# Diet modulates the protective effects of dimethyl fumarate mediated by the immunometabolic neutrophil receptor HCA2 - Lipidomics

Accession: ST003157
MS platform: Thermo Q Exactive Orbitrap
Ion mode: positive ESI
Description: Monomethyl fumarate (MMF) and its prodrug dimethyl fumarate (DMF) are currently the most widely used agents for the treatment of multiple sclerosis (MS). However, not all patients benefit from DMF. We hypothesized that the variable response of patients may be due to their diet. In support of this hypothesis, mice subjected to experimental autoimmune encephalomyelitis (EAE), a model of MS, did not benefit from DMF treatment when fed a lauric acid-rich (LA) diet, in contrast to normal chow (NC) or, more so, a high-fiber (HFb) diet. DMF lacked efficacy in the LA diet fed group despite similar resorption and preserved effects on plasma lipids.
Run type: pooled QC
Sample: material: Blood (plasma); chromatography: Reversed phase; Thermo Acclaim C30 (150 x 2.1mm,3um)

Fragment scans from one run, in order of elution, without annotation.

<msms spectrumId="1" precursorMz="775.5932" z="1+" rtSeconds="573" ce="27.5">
<mz_array>71.086 86.097 91.951 95.086 146.982 225.223 272.297 474.297 570.549 592.531 716.525 775.597</mz_array>
<intensity_array>2.0 32.1 3.6 2.1 100.0 2.3 2.1 3.4 21.8 40.4 8.7 5.0</intensity_array>
</msms>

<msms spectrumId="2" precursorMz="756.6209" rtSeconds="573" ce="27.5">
<mz_array>86.097 184.074 185.077 186.078 187.082</mz_array>
<intensity_array>3.7 100.0 35.3 28.4 3.4</intensity_array>
</msms>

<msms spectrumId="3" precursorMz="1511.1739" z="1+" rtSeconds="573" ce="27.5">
<mz_array>125.000 184.074 185.077 758.573</mz_array>
<intensity_array>2.6 100.0 2.1 2.3</intensity_array>
</msms>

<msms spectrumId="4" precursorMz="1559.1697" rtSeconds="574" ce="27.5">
<mz_array>146.982 184.074 198.089 474.299 553.860 570.548 592.531 593.538 597.486 601.516 623.503 624.504 640.042 647.503 716.525 717.534 722.490 747.494 775.597 806.570 807.572 1157.434</mz_array>
<intensity_array>97.9 34.1 13.4 6.9 4.5 20.3 77.9 7.8 4.4 18.7 100.0 6.1 4.4 6.6 45.8 6.4 4.8 50.7 58.3 44.7 5.8 5.3</intensity_array>
</msms>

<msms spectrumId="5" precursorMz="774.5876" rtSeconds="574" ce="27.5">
<mz_array>81.070 86.097 91.952 95.086 146.982 184.074 188.009 473.291 569.543 591.525 715.520 774.587</mz_array>
<intensity_array>2.4 27.9 10.6 2.6 100.0 7.8 2.3 3.4 21.7 35.9 9.2 4.2</intensity_array>
</msms>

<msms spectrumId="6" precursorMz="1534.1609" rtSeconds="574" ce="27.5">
<mz_array>146.982 184.074 198.090 464.313 511.392 512.392 570.548 571.555 575.507 592.529 593.530 597.489 598.490 716.523 717.522 721.478 722.485 775.589 776.593 780.555 781.543 1529.016</mz_array>
<intensity_array>54.7 100.0 21.7 13.3 24.6 11.2 20.9 12.1 8.2 30.9 24.3 27.6 19.1 14.0 16.0 11.0 10.6 21.6 15.0 10.2 7.5 6.7</intensity_array>
</msms>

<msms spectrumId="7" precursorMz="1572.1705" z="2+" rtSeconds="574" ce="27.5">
<mz_array>383.443 570.555 571.554 592.529 593.537 623.503 624.511 647.505 648.509 716.519 717.530 747.509 771.500 772.501 775.597 776.607 777.592 806.573 819.613 830.579 2078.841 2402.582</mz_array>
<intensity_array>14.7 30.4 16.1 73.2 18.2 34.5 23.7 55.0 37.2 75.0 24.3 24.5 35.0 23.2 100.0 35.2 19.2 28.2 17.1 39.8 19.4 20.1</intensity_array>
</msms>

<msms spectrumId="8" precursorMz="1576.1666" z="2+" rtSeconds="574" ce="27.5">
<mz_array>324.108 332.615 382.743 385.598 416.076 592.532 673.180 775.599 806.568</mz_array>
<intensity_array>65.9 66.4 61.2 62.2 79.6 79.2 70.8 100.0 92.6</intensity_array>
</msms>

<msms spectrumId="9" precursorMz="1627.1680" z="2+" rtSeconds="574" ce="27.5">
<mz_array>224.811 236.327 412.126 450.801 463.919 475.758 592.534 716.518 747.495 775.602 779.621 821.482 996.088 1005.820 1169.089 1192.652 1438.488 1736.732 1833.496</mz_array>
<intensity_array>38.8 45.1 48.4 45.4 52.0 48.8 77.4 100.0 90.7 64.5 58.4 63.0 59.4 58.2 63.5 60.4 63.8 63.3 64.8</intensity_array>
</msms>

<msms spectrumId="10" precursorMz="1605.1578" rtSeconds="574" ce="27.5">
<mz_array>122.957 146.981 173.477 184.074 237.202 891.328 1125.849 1262.046</mz_array>
<intensity_array>9.4 21.9 13.2 100.0 16.0 21.6 22.5 24.5</intensity_array>
</msms>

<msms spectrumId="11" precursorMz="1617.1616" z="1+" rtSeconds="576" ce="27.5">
<mz_array>125.000 184.074 185.078 808.588</mz_array>
<intensity_array>2.9 100.0 5.7 2.6</intensity_array>
</msms>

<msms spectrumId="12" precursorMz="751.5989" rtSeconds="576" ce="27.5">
<mz_array>86.097 91.952 184.074</mz_array>
<intensity_array>3.3 3.9 100.0</intensity_array>
</msms>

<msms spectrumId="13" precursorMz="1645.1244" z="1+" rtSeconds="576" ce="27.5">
<mz_array>147.954 156.422 158.685 184.074 185.077 244.759 282.035 315.225 394.514 743.128 758.578 779.203 1277.665</mz_array>
<intensity_array>2.4 2.5 2.2 100.0 6.1 2.6 3.2 3.1 3.8 3.8 5.0 4.9 4.1</intensity_array>
</msms>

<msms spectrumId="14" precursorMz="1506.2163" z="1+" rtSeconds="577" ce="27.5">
<mz_array>125.000 184.074 753.614</mz_array>
<intensity_array>2.6 100.0 5.0</intensity_array>
</msms>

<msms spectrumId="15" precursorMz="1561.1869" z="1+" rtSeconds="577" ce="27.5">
<mz_array>125.000 184.074 198.089 753.616 808.588</mz_array>
<intensity_array>2.7 100.0 2.0 2.8 2.8</intensity_array>
</msms>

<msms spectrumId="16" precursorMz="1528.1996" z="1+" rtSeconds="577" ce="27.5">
<mz_array>146.982 157.192 184.074 198.089 216.557 246.162 296.492 387.387 474.295 570.548 571.554 592.531 593.535 716.523 717.527 775.599 776.599 814.706</mz_array>
<intensity_array>100.0 2.4 9.0 8.6 2.3 2.2 2.1 2.6 4.7 26.4 17.8 70.6 50.7 45.1 27.4 43.8 30.5 2.8</intensity_array>
</msms>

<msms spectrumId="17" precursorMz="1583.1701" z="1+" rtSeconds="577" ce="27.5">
<mz_array>146.982 184.073 198.090 278.687 340.482 570.549 571.559 592.529 593.531 625.524 647.503 648.504 716.523 717.531 771.492 772.495 775.602 776.602 830.572 831.581 1288.917 1519.391</mz_array>
<intensity_array>70.4 21.2 9.6 6.1 6.0 24.3 17.1 71.5 32.8 8.1 100.0 52.6 34.8 23.5 31.9 27.0 30.7 28.0 21.1 15.4 7.4 9.5</intensity_array>
</msms>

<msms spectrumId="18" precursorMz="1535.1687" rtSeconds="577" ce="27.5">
<mz_array>122.939 125.000 146.983 184.074 205.101 324.387 384.589 424.559 511.388 546.730 592.519 609.906 753.609 1089.938 1283.982 1379.598</mz_array>
<intensity_array>2.2 3.0 6.1 100.0 2.3 2.4 2.5 2.2 2.9 2.4 4.3 2.9 2.2 2.3 2.7 2.4</intensity_array>
</msms>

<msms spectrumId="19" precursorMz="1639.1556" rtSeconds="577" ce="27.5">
<mz_array>122.086 125.000 146.982 147.407 155.240 180.610 182.347 184.074 263.329 276.877 630.925 647.505 648.508 771.496 772.493 830.570</mz_array>
<intensity_array>2.1 4.9 7.0 2.0 2.0 2.2 2.2 100.0 2.8 3.1 4.0 16.7 8.7 8.1 4.2 8.1</intensity_array>
</msms>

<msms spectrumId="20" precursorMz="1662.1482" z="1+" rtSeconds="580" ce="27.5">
<mz_array>117.003 146.982 155.689 184.074 270.838 304.885 436.903 570.549 571.557 592.531 593.533 617.905 716.526 717.532 775.601 776.605</mz_array>
<intensity_array>3.8 82.1 3.2 20.7 4.6 4.5 4.9 36.1 21.5 100.0 34.2 5.5 37.7 22.7 39.3 18.3</intensity_array>
</msms>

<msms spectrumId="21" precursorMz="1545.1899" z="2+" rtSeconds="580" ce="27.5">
<mz_array>350.374 352.874 464.311 592.533 593.529 632.298 708.304 716.524 717.527 753.613 775.602 776.595 792.582 805.110 907.363 1123.675 2290.679</mz_array>
<intensity_array>24.2 25.7 31.0 82.2 34.1 29.9 35.9 56.9 44.9 31.7 100.0 52.5 37.6 39.9 30.7 32.4 38.8</intensity_array>
</msms>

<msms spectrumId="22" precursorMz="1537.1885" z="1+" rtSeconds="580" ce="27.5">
<mz_array>125.000 184.074 753.616</mz_array>
<intensity_array>3.2 100.0 2.3</intensity_array>
</msms>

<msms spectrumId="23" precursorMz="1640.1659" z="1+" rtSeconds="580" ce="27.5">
<mz_array>125.000 146.982 184.074 647.503 753.616</mz_array>
<intensity_array>2.4 2.6 100.0 3.3 4.2</intensity_array>
</msms>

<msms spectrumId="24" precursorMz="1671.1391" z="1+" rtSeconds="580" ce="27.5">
<mz_array>125.000 184.074 185.077 784.588</mz_array>
<intensity_array>3.5 100.0 5.0 2.9</intensity_array>
</msms>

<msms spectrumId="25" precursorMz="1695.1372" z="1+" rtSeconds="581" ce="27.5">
<mz_array>125.000 146.982 184.074 195.537 282.378 505.246 602.524 623.505 624.507 636.704 747.492 748.504 786.501 807.572</mz_array>
<intensity_array>3.1 8.3 100.0 2.1 2.3 2.9 3.1 7.5 12.0 3.1 3.2 4.9 3.1 3.7</intensity_array>
</msms>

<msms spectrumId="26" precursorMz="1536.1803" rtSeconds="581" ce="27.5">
<mz_array>125.001 146.982 184.074 198.090 1113.803</mz_array>
<intensity_array>3.7 2.3 100.0 2.0 2.3</intensity_array>
</msms>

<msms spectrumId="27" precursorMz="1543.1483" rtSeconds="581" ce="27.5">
<mz_array>125.000 142.998 146.983 162.956 184.074 185.077 307.595 330.262 507.382 507.488</mz_array>
<intensity_array>3.7 2.1 4.6 2.2 100.0 7.8 2.3 2.1 4.0 2.9</intensity_array>
</msms>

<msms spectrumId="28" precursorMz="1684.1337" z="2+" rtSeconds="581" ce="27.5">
<mz_array>387.349 400.712 570.552 592.529 683.161 716.524 775.598 830.568 859.435 931.533 2554.040</mz_array>
<intensity_array>7.9 9.2 29.3 100.0 8.8 73.8 86.5 12.0 9.6 13.4 11.3</intensity_array>
</msms>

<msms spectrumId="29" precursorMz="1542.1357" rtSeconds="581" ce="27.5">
<mz_array>125.000 146.983 184.074 185.078 296.510 453.186 716.517 744.288 778.459 1073.714 1292.603</mz_array>
<intensity_array>3.0 3.7 100.0 5.2 2.1 2.3 2.9 2.7 2.3 2.1 2.1</intensity_array>
</msms>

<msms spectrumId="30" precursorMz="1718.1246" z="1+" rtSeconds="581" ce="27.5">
<mz_array>146.855 146.981 184.074 186.940 200.771 211.341 241.779 321.705 338.835 356.444 379.314 610.029 623.508 625.520 647.499 648.508 770.821 771.497 772.508 830.574 1479.339 1712.699</mz_array>
<intensity_array>7.4 40.5 24.2 7.8 7.9 10.2 9.5 10.2 9.1 9.8 11.7 13.4 14.6 20.1 100.0 61.8 13.8 24.6 16.5 22.2 14.5 15.8</intensity_array>
</msms>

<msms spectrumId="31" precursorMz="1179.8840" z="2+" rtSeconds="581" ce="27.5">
<mz_array>191.566 241.429 274.189 570.552 591.531 592.530 593.532 628.680 647.497 648.505 716.528 717.523 771.496 772.501 775.592 776.604 830.578 831.580 1872.916</mz_array>
<intensity_array>10.5 12.7 11.5 31.8 17.9 100.0 36.2 19.2 77.1 32.1 85.0 17.7 57.6 21.3 90.8 30.3 30.3 26.3 19.8</intensity_array>
</msms>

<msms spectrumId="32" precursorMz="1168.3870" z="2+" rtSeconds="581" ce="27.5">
<mz_array>283.210 298.205 301.138 352.498 561.438 570.550 571.558 591.207 592.533 593.533 606.450 607.746 623.505 624.511 716.530 717.524 747.498 748.499 775.598 776.602 806.572 807.570</mz_array>
<intensity_array>16.1 14.6 15.3 17.0 19.3 50.1 23.4 18.7 100.0 59.2 17.9 19.5 71.9 43.9 83.8 50.9 63.3 38.1 99.5 67.2 64.1 37.7</intensity_array>
</msms>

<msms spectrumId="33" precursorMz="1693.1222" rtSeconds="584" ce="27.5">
<mz_array>146.982 147.188 160.688 184.074 185.922 187.656 206.969 218.299 241.542 321.136 371.503 383.966 454.403 563.420 601.527 623.504 747.500 806.574 1004.235 1027.706 1190.855 1352.959</mz_array>
<intensity_array>60.2 7.5 9.4 21.7 10.3 10.9 10.4 9.2 11.6 12.7 11.5 15.3 17.3 16.5 18.1 100.0 46.2 27.9 19.9 15.1 16.1 17.0</intensity_array>
</msms>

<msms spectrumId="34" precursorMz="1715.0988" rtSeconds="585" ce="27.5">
<mz_array>123.142 146.982 179.117 181.863 191.272 193.569 305.547 329.150 335.022 494.281 527.158 592.534 623.504 747.497 1024.165</mz_array>
<intensity_array>13.1 50.0 14.7 15.6 16.7 16.5 20.3 21.0 20.0 24.8 26.3 30.3 100.0 42.6 27.1</intensity_array>
</msms>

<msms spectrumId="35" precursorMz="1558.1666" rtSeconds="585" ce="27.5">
<mz_array>146.981 184.073 268.568 592.530</mz_array>
<intensity_array>43.5 100.0 15.5 28.4</intensity_array>
</msms>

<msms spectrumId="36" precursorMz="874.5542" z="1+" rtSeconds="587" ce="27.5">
<mz_array>83.055 84.050 86.097 91.950 146.982 327.919 601.519 623.502 632.779 654.156 747.495 806.572</mz_array>
<intensity_array>2.6 2.7 38.1 13.0 87.5 3.0 24.6 100.0 2.8 2.9 43.4 26.6</intensity_array>
</msms>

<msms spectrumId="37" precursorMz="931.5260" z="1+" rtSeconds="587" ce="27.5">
<mz_array>89.060 91.951 167.855 262.828 286.991 287.024 305.002 447.397 535.343 565.117 656.205 931.535</mz_array>
<intensity_array>2.2 20.5 2.2 2.3 100.0 2.8 6.4 2.4 2.4 2.4 3.0 18.4</intensity_array>
</msms>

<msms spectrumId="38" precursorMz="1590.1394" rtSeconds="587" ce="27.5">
<mz_array>127.557 138.204 146.982 146.991 162.773 184.075 286.014 349.101 597.490 601.522 623.502 747.497 773.520 806.570 1197.436</mz_array>
<intensity_array>7.6 7.1 46.1 7.3 7.9 76.3 14.2 12.2 20.1 17.9 100.0 45.5 15.2 31.9 15.5</intensity_array>
</msms>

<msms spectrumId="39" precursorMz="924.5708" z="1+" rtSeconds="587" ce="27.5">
<mz_array>65.923 79.111 85.120 86.097 91.949 140.923 146.982 151.890 302.163 353.896 665.669 673.519 797.509 856.577</mz_array>
<intensity_array>5.6 5.6 6.2 28.8 13.5 6.1 42.4 6.3 7.6 7.2 7.4 100.0 36.1 13.6</intensity_array>
</msms>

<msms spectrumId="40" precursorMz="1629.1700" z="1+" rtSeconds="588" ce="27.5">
<mz_array>113.959 116.117 146.982 153.020 157.029 176.580 184.074 220.265 294.537 315.809 324.481 326.275 466.632</mz_array>
<intensity_array>20.7 21.9 100.0 25.0 28.9 35.4 61.5 30.8 39.1 33.6 36.8 33.5 39.4</intensity_array>
</msms>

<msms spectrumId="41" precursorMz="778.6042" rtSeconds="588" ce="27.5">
<mz_array>86.097 91.953 102.096 146.982 147.986 148.987 166.920 184.074 229.137 290.296 594.530 594.685 595.540 679.490 679.599 719.527</mz_array>
<intensity_array>39.8 53.9 9.6 100.0 14.0 15.8 13.3 35.7 11.8 12.1 13.1 12.4 32.6 14.4 13.8 16.3</intensity_array>
</msms>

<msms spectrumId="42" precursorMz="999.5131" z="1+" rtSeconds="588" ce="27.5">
<mz_array>91.950 213.231 223.081 236.756 286.991 447.848 716.500 931.525</mz_array>
<intensity_array>57.2 10.3 12.1 12.3 100.0 12.3 12.1 41.8</intensity_array>
</msms>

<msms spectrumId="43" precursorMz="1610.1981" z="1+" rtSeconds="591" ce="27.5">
<mz_array>146.982 148.829 162.415 184.073 209.270 265.561 292.011 384.902 402.434 476.323 553.040 558.748 858.632 1481.484</mz_array>
<intensity_array>100.0 39.4 50.9 72.3 48.8 49.9 56.2 58.3 58.9 84.1 72.9 65.2 71.9 82.1</intensity_array>
</msms>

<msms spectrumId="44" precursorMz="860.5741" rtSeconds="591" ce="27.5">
<mz_array>86.097 91.953 146.982 184.074 592.529 716.524 775.586</mz_array>
<intensity_array>14.3 23.6 19.3 100.0 12.4 13.8 10.1</intensity_array>
</msms>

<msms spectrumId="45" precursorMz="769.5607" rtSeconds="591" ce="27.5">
<mz_array>86.097 91.949 146.982 184.074 185.077 186.079 311.201 441.486 586.487</mz_array>
<intensity_array>13.0 13.3 23.0 100.0 23.6 16.6 4.4 4.4 8.4</intensity_array>
</msms>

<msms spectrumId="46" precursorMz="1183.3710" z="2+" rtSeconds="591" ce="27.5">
<mz_array>167.654 221.908 251.122 264.594 592.538 623.504 716.522 730.566 775.600 1551.279</mz_array>
<intensity_array>33.9 37.2 42.9 40.6 100.0 72.2 76.8 49.0 93.7 66.1</intensity_array>
</msms>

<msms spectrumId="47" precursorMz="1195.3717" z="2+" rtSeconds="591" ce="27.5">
<mz_array>197.617 198.326 246.069 647.505 683.602 710.665</mz_array>
<intensity_array>62.1 57.9 64.7 92.6 83.9 100.0</intensity_array>
</msms>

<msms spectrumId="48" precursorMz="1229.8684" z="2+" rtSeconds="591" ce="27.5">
<mz_array>187.014 199.026 238.028 377.905 414.388 548.844 1155.686 1424.660 1600.200 1710.801</mz_array>
<intensity_array>48.1 60.4 48.9 74.5 62.8 88.2 92.1 100.0 93.9 83.8</intensity_array>
</msms>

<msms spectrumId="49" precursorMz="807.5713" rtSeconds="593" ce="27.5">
<mz_array>86.097 146.982 184.074 602.526 624.507</mz_array>
<intensity_array>9.0 15.7 100.0 2.4 9.5</intensity_array>
</msms>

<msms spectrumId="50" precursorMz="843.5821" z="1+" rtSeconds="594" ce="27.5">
<mz_array>86.097 90.115 91.057 91.948 91.954 146.982 184.074 202.015 231.238 254.168 264.068 272.299 302.949 308.317 355.768 412.494 570.550 592.532 716.525 775.597</mz_array>
<intensity_array>32.5 2.9 3.0 5.6 7.2 100.0 6.8 2.5 3.0 2.7 3.1 3.3 3.1 2.8 3.2 3.4 26.5 69.6 39.4 27.4</intensity_array>
</msms>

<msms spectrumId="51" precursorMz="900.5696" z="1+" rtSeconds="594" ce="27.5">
<mz_array>86.097 91.952 126.842 146.982 242.164 627.532 649.516 661.682 773.509 832.574</mz_array>
<intensity_array>31.2 30.2 6.3 73.2 6.7 18.7 100.0 8.7 33.0 13.0</intensity_array>
</msms>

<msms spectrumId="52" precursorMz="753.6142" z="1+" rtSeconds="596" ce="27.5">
<mz_array>86.097 184.074</mz_array>
<intensity_array>3.9 100.0</intensity_array>
</msms>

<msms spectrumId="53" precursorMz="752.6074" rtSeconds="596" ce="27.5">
<mz_array>86.097 184.074</mz_array>
<intensity_array>3.5 100.0</intensity_array>
</msms>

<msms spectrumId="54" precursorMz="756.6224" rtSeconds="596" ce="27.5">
<mz_array>86.097 91.950 184.074 185.077 186.078 187.082</mz_array>
<intensity_array>4.3 5.4 100.0 33.0 22.3 4.0</intensity_array>
</msms>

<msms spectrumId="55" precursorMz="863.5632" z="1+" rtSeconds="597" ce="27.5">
<mz_array>75.934 91.949 91.955 111.946 129.129 139.982 146.982 184.074 304.789 341.724 415.914 423.820 631.057 773.917 812.167</mz_array>
<intensity_array>32.6 94.2 66.1 39.3 41.3 43.2 74.8 100.0 36.5 40.9 43.5 39.8 43.8 41.5 44.3</intensity_array>
</msms>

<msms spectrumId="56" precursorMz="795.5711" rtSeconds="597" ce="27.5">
<mz_array>64.958 86.097 91.948 91.954 115.935 146.982 184.074 185.077 268.100 612.505</mz_array>
<intensity_array>8.6 10.9 20.2 29.5 11.2 78.3 100.0 12.7 11.3 31.2</intensity_array>
</msms>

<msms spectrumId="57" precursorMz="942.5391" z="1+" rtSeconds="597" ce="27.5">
<mz_array>86.097 91.949 91.955 122.036 127.000 146.983 291.855 382.103 420.439 480.349 623.499 652.760 747.492 785.281 806.567</mz_array>
<intensity_array>35.5 54.1 35.8 22.2 22.3 47.0 22.5 21.6 23.0 23.6 100.0 27.6 42.6 27.8 29.9</intensity_array>
</msms>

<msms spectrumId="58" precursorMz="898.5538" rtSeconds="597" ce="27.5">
<mz_array>86.097 91.954 146.982 230.268 265.849 368.216 647.497</mz_array>
<intensity_array>28.1 71.5 49.5 23.4 21.2 22.2 100.0</intensity_array>
</msms>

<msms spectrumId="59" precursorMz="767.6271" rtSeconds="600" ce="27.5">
<mz_array>86.097 91.950 184.074 185.078 626.526 685.437</mz_array>
<intensity_array>3.3 2.9 100.0 10.1 5.2 2.6</intensity_array>
</msms>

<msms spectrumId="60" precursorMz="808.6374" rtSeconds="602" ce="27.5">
<mz_array>86.097 184.074</mz_array>
<intensity_array>4.5 100.0</intensity_array>
</msms>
